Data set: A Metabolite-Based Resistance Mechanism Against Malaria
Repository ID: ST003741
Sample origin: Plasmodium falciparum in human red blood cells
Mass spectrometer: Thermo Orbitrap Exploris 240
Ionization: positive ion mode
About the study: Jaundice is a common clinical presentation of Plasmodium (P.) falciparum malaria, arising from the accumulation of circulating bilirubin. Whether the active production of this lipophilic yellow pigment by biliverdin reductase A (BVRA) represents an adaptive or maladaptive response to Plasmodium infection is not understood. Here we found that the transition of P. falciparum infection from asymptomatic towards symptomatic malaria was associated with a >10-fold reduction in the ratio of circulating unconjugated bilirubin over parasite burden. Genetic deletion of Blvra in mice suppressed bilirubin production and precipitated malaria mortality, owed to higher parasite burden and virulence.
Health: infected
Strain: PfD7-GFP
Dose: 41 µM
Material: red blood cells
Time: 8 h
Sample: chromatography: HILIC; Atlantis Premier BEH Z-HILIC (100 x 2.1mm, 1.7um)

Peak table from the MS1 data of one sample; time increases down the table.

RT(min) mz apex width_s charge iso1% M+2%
9.83 298.154 1.0e5 4 - - -
9.83 90.976 8.3e4 9 - - -
9.85 299.043 3.8e5 6 - - -
9.85 406.131 1.3e5 6 1 17 -
9.85 279.686 1.1e5 12 2 35 -
9.85 559.123 7.7e4 4 - - -
9.85 210.110 7.0e4 3 - - -
9.86 184.985 2.5e5 32 - - -
9.88 203.223 2.1e5 13 - - -
9.89 118.086 3.8e5 28 - - -
9.89 191.040 3.3e5 3 - - -
9.89 217.104 7.6e4 57 - - -
9.89 368.219 6.9e4 8 1 32 -
9.91 76.039 2.7e5 11 - - -
9.91 312.191 8.4e4 7 - - -
9.92 247.108 4.8e5 14 1 8 5
9.92 146.165 4.3e5 13 - - -
9.92 194.117 2.9e5 12 - - -
9.92 129.102 1.6e5 42 - - -
9.95 154.134 1.4e5 16 - - -
9.95 375.065 9.4e4 12 - - -
9.97 152.031 1.4e5 4 - - -
9.97 250.095 1.0e5 13 - - -
9.97 386.178 6.2e4 10 - - -
9.97 472.239 6.1e4 9 1 31 -
9.97 125.071 6.0e4 270 - - -
9.99 359.091 2.9e5 12 - - -
9.99 527.141 1.7e5 11 1 13 -
10.00 207.014 3.3e5 13 - - -
10.00 101.071 1.8e5 6 - - -
10.00 349.065 8.3e4 10 - - -
10.00 293.084 7.5e4 8 - - -
10.00 300.084 7.3e4 13 - - -
10.00 373.042 5.7e4 9 - - -
10.02 84.044 5.4e5 6 1 5 -
10.02 385.175 4.6e5 10 - - -
10.02 225.126 3.7e5 9 1 9 6
10.02 151.047 2.0e5 6 - - -
10.02 234.121 9.7e4 12 - - -
10.02 495.134 9.7e4 7 - - -
10.02 350.062 7.9e4 9 - - -
10.02 496.131 7.4e4 6 1 51 -
10.02 521.124 7.3e4 8 1 30 -
10.03 315.127 3.3e5 7 1 12 -
10.03 337.109 2.5e5 9 1 13 -
10.03 514.107 2.4e5 7 1 18 7
10.03 492.125 2.1e5 7 1 18 -
10.03 477.161 2.0e5 8 1 19 -
10.03 152.031 2.0e5 5 - - -
10.03 148.073 1.9e5 7 - - -
10.03 346.056 1.6e5 9 1 11 -
10.03 371.047 1.6e5 10 - - -
10.03 331.092 1.5e5 8 1 12 -
10.03 682.158 1.5e5 7 1 29 -
10.03 372.044 9.3e4 9 - - -
10.03 167.021 8.7e4 7 - - -
10.03 293.145 7.4e4 6 - - -
10.03 290.965 5.8e4 12 - - -
10.03 146.081 5.8e4 132 - - -
10.03 638.194 5.5e4 6 - - -
10.03 518.113 5.4e4 7 - - -
10.05 90.055 2.2e5 20 - - -
10.05 505.160 1.3e5 9 1 20 -
10.05 252.144 1.2e5 11 - - -
10.05 499.143 1.2e5 9 1 19 -
10.05 245.993 1.1e5 12 - - -
10.05 245.020 5.9e4 12 - - -
10.05 226.050 5.7e4 14 - - -
10.06 75.100 3.5e5 4 - - -
10.06 192.043 6.9e4 12 - - -
10.08 146.165 4.3e5 7 - - -
10.09 203.223 1.7e5 24 - - -
10.13 133.061 5.2e5 3 - - -
10.20 192.998 2.4e5 10 1 6 -
10.20 347.033 7.0e4 10 - - -
10.22 118.086 3.6e5 5 - - -
10.23 331.060 1.7e5 9 1 14 -
10.23 325.043 8.1e4 9 - - -
10.23 343.015 8.0e4 7 - - -
10.23 485.095 7.8e4 7 - - -
10.23 321.033 7.0e4 7 - - -
10.23 212.034 5.9e4 8 - - -
10.23 435.114 5.8e4 6 - - -
10.23 231.977 5.4e4 10 - - -
10.25 263.082 5.2e5 9 - - -
10.25 87.055 2.6e5 7 - - -
10.25 303.061 1.6e5 7 - - -
10.25 155.042 1.6e5 6 - - -
10.25 318.025 1.4e5 7 - - -
10.25 284.106 1.0e5 8 - - -
10.25 472.060 7.7e4 7 - - -
10.25 171.016 7.5e4 7 - - -
10.25 104.107 6.4e4 32 - - -
10.26 247.108 3.1e5 9 1 9 5
10.26 194.117 3.0e5 20 - - -
10.26 225.126 2.5e5 8 1 10 -
10.26 434.127 8.3e4 7 - - -
10.26 252.144 6.2e4 9 - - -
10.28 132.102 4.0e5 11 - - -
10.28 291.014 7.9e4 8 - - -
10.28 88.039 5.8e4 9 - - -
10.30 146.165 5.3e5 22 - - -
10.30 110.057 1.0e5 8 - - -
10.33 150.014 9.2e4 7 - - -
10.40 184.985 2.3e5 13 - - -
10.42 245.113 6.1e4 10 - - -
10.43 90.976 5.9e4 37 - - -
10.43 275.008 5.7e4 7 - - -
10.46 189.134 1.9e5 8 1 8 -
10.46 195.154 1.3e5 8 - - -
10.51 247.057 9.9e4 7 - - -
10.56 593.344 1.2e5 17 2 56 -
10.56 384.187 5.7e4 8 - - -
10.57 231.097 3.3e5 8 1 10 -
10.59 494.811 7.6e4 54 - - -
10.59 303.883 7.3e4 4 - - -
10.62 194.117 2.4e5 5 - - -
10.63 255.100 3.4e5 8 1 9 4
10.63 433.092 1.1e5 8 1 16 -
10.63 365.105 1.0e5 8 1 15 14
10.63 427.075 6.5e4 8 - - -
10.65 230.113 4.4e5 8 1 9 -
10.65 323.144 2.8e5 8 1 12 -
10.65 344.090 9.3e4 8 - - -
10.65 345.126 5.9e4 8 - - -
10.69 185.983 2.1e5 73 - - -
10.73 195.079 5.1e5 8 1 7 5
10.73 217.061 7.2e4 8 - - -
10.76 314.084 1.5e5 7 1 11 -
10.77 274.092 3.9e5 7 1 11 -
10.77 375.223 2.6e5 9 - - -
10.77 292.102 7.8e4 8 - - -
10.82 194.117 2.5e5 7 - - -
10.86 176.103 4.4e5 9 1 7 -
10.86 198.085 1.5e5 9 - - -
10.86 159.076 9.6e4 10 - - -
10.89 370.052 1.0e5 16 - - -
10.93 214.059 9.2e4 5 - - -
10.96 207.998 1.3e5 12 - - -
10.97 192.024 5.2e5 6 1 7 -
10.97 194.117 2.8e5 8 - - -
10.97 218.124 1.5e5 6 - - -
10.97 263.082 1.5e5 9 1 14 -
10.97 277.061 1.4e5 8 - - -
10.97 148.056 1.3e5 4 - - -
10.97 247.108 7.0e4 8 - - -
10.97 283.143 6.5e4 14 - - -
10.97 148.065 5.9e4 8 - - -
10.99 361.059 1.2e5 10 1 15 -
10.99 517.059 1.2e5 7 1 18 -
10.99 480.113 1.1e5 7 1 20 -
10.99 373.015 9.7e4 8 - - -
10.99 374.012 8.3e4 8 - - -
10.99 355.042 6.8e4 11 - - -
10.99 261.088 6.6e4 9 - - -
10.99 502.095 5.7e4 8 - - -
11.00 84.044 5.4e5 7 1 5 -
11.00 102.055 3.6e5 7 1 6 -
11.00 333.060 2.6e5 8 1 11 -
11.00 495.077 1.5e5 7 1 22 -
11.00 147.076 1.1e5 9 - - -
11.00 352.030 1.0e5 8 - - -
11.00 142.938 9.6e4 26 - - -
11.00 431.027 7.2e4 9 - - -
11.00 353.028 6.7e4 8 - - -
11.00 290.134 5.9e4 7 - - -
11.00 135.066 5.9e4 7 - - -
11.00 841.388 5.8e4 7 - - -
11.02 351.033 1.8e5 8 - - -
11.02 227.034 1.2e5 12 - - -
11.02 311.973 8.1e4 11 - - -
11.02 348.024 8.1e4 8 - - -
11.02 890.764 6.9e4 6 - - -
11.03 148.057 1.2e5 3 - - -
11.03 233.160 1.2e5 7 - - -
11.03 170.042 8.3e4 8 - - -
11.05 439.179 5.4e4 8 - - -
11.07 194.117 2.8e5 31 - - -
11.07 397.205 7.7e4 8 1 20 -
11.10 841.333 5.9e4 4 - - -
11.11 216.063 4.3e5 8 1 5 -
11.11 238.045 1.2e5 8 - - -
11.28 392.151 8.4e4 6 - - -
11.28 841.221 8.3e4 4 - - -
11.28 391.057 5.6e4 6 - - -
11.29 369.075 2.2e5 7 1 12 7
11.29 288.101 5.9e4 7 - - -
11.36 346.046 1.9e5 8 1 11 12
11.36 352.054 1.8e5 9 1 12 -
11.36 615.174 8.0e4 6 - - -
11.36 637.156 6.4e4 6 - - -
11.37 890.706 8.5e4 7 - - -
11.37 368.028 7.2e4 9 - - -
11.37 450.022 6.6e4 9 - - -
11.37 374.036 5.4e4 9 - - -
11.45 841.500 6.5e4 6 - - -
11.50 252.108 1.1e5 7 - - -
11.50 309.129 1.1e5 7 1 19 -
11.53 156.149 1.3e5 11 1 9 -
11.54 457.168 1.0e5 10 1 20 -
11.56 841.501 6.1e4 5 - - -
11.60 474.103 1.8e5 7 1 17 -
11.66 146.165 3.9e5 30 - - -
11.70 137.045 1.2e5 6 - - -
11.73 130.159 2.4e5 51 - - -
11.73 890.647 1.2e5 4 - - -
11.74 194.117 2.4e5 16 - - -
11.76 132.102 4.0e5 85 - - -
11.76 890.528 9.6e4 12 - - -
11.77 408.991 1.3e5 18 - - -
11.79 841.500 1.5e5 6 - - -
11.79 446.260 8.9e4 8 1 22 -
11.79 447.970 7.5e4 15 - - -
11.79 890.999 6.1e4 8 - - -
11.79 357.230 5.7e4 13 - - -
11.80 393.018 2.7e5 19 1 13 -
11.80 357.234 1.3e5 12 - - -
11.80 306.093 1.1e5 6 - - -
11.80 179.627 6.6e4 11 - - -
11.80 253.085 6.0e4 8 - - -
11.80 852.138 5.5e4 23 - - -
11.82 428.027 1.9e5 14 1 13 -
11.82 349.039 8.8e4 6 - - -
11.82 490.250 6.2e4 7 - - -
11.83 358.246 1.8e5 14 - - -
11.83 454.988 7.2e4 18 - - -
11.83 543.049 6.7e4 11 - - -
11.85 214.647 3.5e5 10 2 21 -
11.85 194.117 2.6e5 11 - - -
11.85 303.067 1.6e5 7 - - -
11.85 350.051 1.5e5 13 - - -
11.85 521.067 1.1e5 11 - - -
11.85 428.286 1.1e5 9 1 20 -
11.85 741.064 8.0e4 15 1 29 -
11.86 735.048 8.2e4 12 - - -
11.86 137.043 7.1e4 14 - - -
11.86 233.066 6.3e4 14 - - -
11.88 719.082 3.8e5 13 1 23 -
11.88 387.010 3.2e5 16 1 12 -
11.88 97.027 6.0e4 12 - - -
11.89 134.045 5.1e5 9 1 6 -
11.89 482.091 5.0e5 7 1 16 -
11.89 138.058 1.4e5 9 - - -
11.89 486.104 1.1e5 7 - - -
11.89 432.056 6.7e4 6 - - -
11.89 535.002 5.4e4 9 - - -
11.91 520.038 7.7e4 7 - - -
11.93 178.008 6.8e4 8 - - -
11.93 349.043 5.7e4 15 - - -
11.94 205.082 9.3e4 7 - - -
11.97 88.075 4.6e5 234 - - -
11.97 143.154 4.5e5 4 - - -
11.97 182.165 4.3e5 4 1 10 -
11.97 114.091 3.5e5 4 - - -
11.97 156.149 2.9e5 4 - - -
11.97 112.095 2.8e5 4 - - -
11.97 100.112 2.6e5 185 - - -
11.97 157.133 2.3e5 5 - - -
11.97 284.206 2.2e5 16 - - -
11.97 116.107 2.2e5 4 - - -
11.97 117.138 2.0e5 6 - - -
11.97 144.138 1.9e5 4 - - -
11.97 210.196 1.7e5 4 - - -
11.97 240.180 1.7e5 20 - - -
11.97 336.140 1.6e5 8 - - -
11.97 145.170 1.5e5 4 - - -
11.97 159.149 1.5e5 4 - - -
11.97 394.111 1.5e5 14 - - -
11.97 75.093 1.4e5 4 - - -
11.97 158.165 1.2e5 4 - - -
11.97 185.164 1.1e5 4 - - -
11.97 141.138 1.1e5 5 - - -
11.97 118.122 9.2e4 34 - - -
11.97 212.212 8.4e4 4 - - -
11.97 87.091 7.8e4 5 - - -
11.97 134.117 7.4e4 9 - - -
11.97 364.341 6.1e4 108 - - -
11.97 799.209 6.1e4 11 - - -
11.99 249.108 3.9e5 7 1 9 -
11.99 90.091 1.2e5 343 - - -
11.99 374.301 9.5e4 9 - - -
11.99 843.722 6.7e4 3 - - -
12.00 619.018 3.3e5 35 - - -
12.00 206.653 2.7e5 11 - - -
12.00 721.382 5.9e4 6 - - -
12.00 799.422 5.4e4 12 - - -
12.02 194.117 3.9e5 5 - - -
12.02 841.056 1.3e5 5 - - -
12.02 799.316 8.8e4 5 - - -
12.03 364.117 5.5e4 6 - - -
12.05 97.076 7.9e4 302 - - -
12.06 194.117 3.7e5 6 - - -
12.06 757.300 1.1e5 6 - - -
12.06 757.150 6.1e4 17 - - -
12.06 156.071 6.0e4 10 - - -
12.08 619.352 3.5e5 32 - - -
12.08 200.040 1.3e5 10 - - -
12.08 526.105 9.6e4 8 - - -
12.08 156.081 9.1e4 16 - - -
12.10 175.144 3.7e5 6 1 8 -
12.10 504.123 2.3e5 9 1 19 -
12.10 254.993 1.2e5 10 - - -
12.10 69.045 9.4e4 287 - - -
12.10 757.200 9.0e4 5 - - -
12.10 510.143 5.4e4 8 - - -
12.11 178.058 5.3e5 7 1 7 -
12.11 110.071 4.2e5 10 1 7 -
12.11 274.103 1.6e5 6 - - -
12.11 161.093 1.6e5 10 - - -
12.11 157.073 1.5e5 9 - - -
12.11 184.078 1.5e5 7 - - -
12.11 194.032 9.9e4 6 - - -
12.11 217.104 8.5e4 20 - - -
12.11 111.055 7.5e4 17 - - -
12.11 216.014 5.4e4 7 - - -
12.13 115.088 3.3e5 18 - - -
12.13 841.111 2.0e5 6 - - -
12.13 619.687 1.9e5 30 - - -
12.13 258.001 1.2e5 11 - - -
12.13 240.029 7.0e4 8 - - -
12.13 163.094 6.1e4 11 - - -
12.14 203.223 1.1e5 11 - - -
12.14 156.080 9.2e4 7 - - -
12.14 799.369 6.8e4 11 - - -
12.14 260.196 5.8e4 6 - - -
12.16 490.250 2.4e5 7 1 22 -
12.16 306.129 9.1e4 10 - - -
12.16 388.253 5.6e4 144 - - -
12.17 156.072 8.1e4 20 - - -
12.19 83.060 2.0e5 455 - - -
12.19 73.791 1.4e5 5 - - -
12.19 189.152 9.9e4 6 - - -
12.19 797.422 9.1e4 8 - - -
12.19 891.176 9.0e4 8 - - -
12.19 890.410 8.4e4 14 - - -
12.19 84.081 6.4e4 14 - - -
12.19 843.555 5.9e4 16 - - -
12.20 891.058 1.1e5 9 - - -
12.20 759.451 7.0e4 14 - - -
12.22 841.389 3.9e5 6 - - -
12.22 130.086 3.1e5 8 - - -
12.22 841.556 2.7e5 7 - - -
12.22 797.317 1.6e5 6 - - -
12.22 841.723 1.2e5 7 - - -
12.22 261.130 6.8e4 22 - - -
12.22 797.474 6.6e4 12 - - -
12.22 843.944 6.4e4 9 - - -
12.23 797.263 3.2e5 4 - - -
12.23 797.211 2.2e5 16 - - -
12.23 574.093 1.4e5 7 - - -
12.23 759.602 7.0e4 6 - - -
12.23 84.081 6.8e4 6 - - -
12.25 891.000 1.5e5 12 - - -
12.25 708.079 9.9e4 9 - - -
12.25 757.099 9.6e4 6 - - -
12.26 890.941 2.1e5 9 - - -
12.26 73.902 9.5e4 8 - - -
12.26 251.185 8.3e4 200 - - -
12.26 799.474 6.7e4 18 - - -
12.26 89.107 6.1e4 39 - - -
12.28 664.145 1.3e5 10 1 29 -
12.28 763.032 1.3e5 9 1 29 -
12.29 890.705 4.4e5 12 - - -
12.29 300.201 1.3e5 236 - - -
12.29 383.149 1.2e5 8 - - -
12.29 287.080 8.5e4 147 - - -
12.29 878.283 7.1e4 7 - - -
12.29 172.071 7.1e4 9 - - -
12.29 843.442 6.3e4 6 3 127 -
12.29 190.126 6.2e4 300 - - -
12.31 890.528 2.3e5 13 - - -
12.31 375.198 1.6e5 6 - - -
12.31 843.610 1.4e5 3 - - -
12.31 797.369 1.4e5 12 - - -
12.31 683.088 1.4e5 7 2 53 -
12.31 620.021 9.8e4 28 - - -
12.31 757.150 8.0e4 9 - - -
12.31 759.349 7.6e4 7 - - -
12.31 759.301 7.5e4 7 - - -
12.31 842.501 6.7e4 12 - - -
12.31 690.570 6.1e4 6 2 65 -
12.31 468.389 5.8e4 25 - - -
12.31 720.035 5.4e4 13 - - -
12.33 239.106 3.9e5 7 - - -
12.33 657.373 3.5e5 14 2 72 -
12.33 332.561 3.2e5 5 2 27 -
12.33 73.902 3.0e5 6 - - -
12.33 228.195 2.3e5 8 - - -
12.33 335.063 2.2e5 7 - - -
12.33 702.072 1.6e5 10 - - -
12.33 292.058 1.6e5 6 - - -
12.33 170.117 1.5e5 7 - - -
12.33 425.196 1.4e5 8 - - -
12.33 263.052 1.3e5 17 - - -
12.33 188.128 1.2e5 7 - - -
12.33 893.294 1.2e5 6 - - -
12.33 656.881 9.7e4 9 - - -
12.33 891.117 9.6e4 10 - - -
12.33 168.069 9.0e4 6 - - -
12.33 147.076 8.5e4 7 - - -
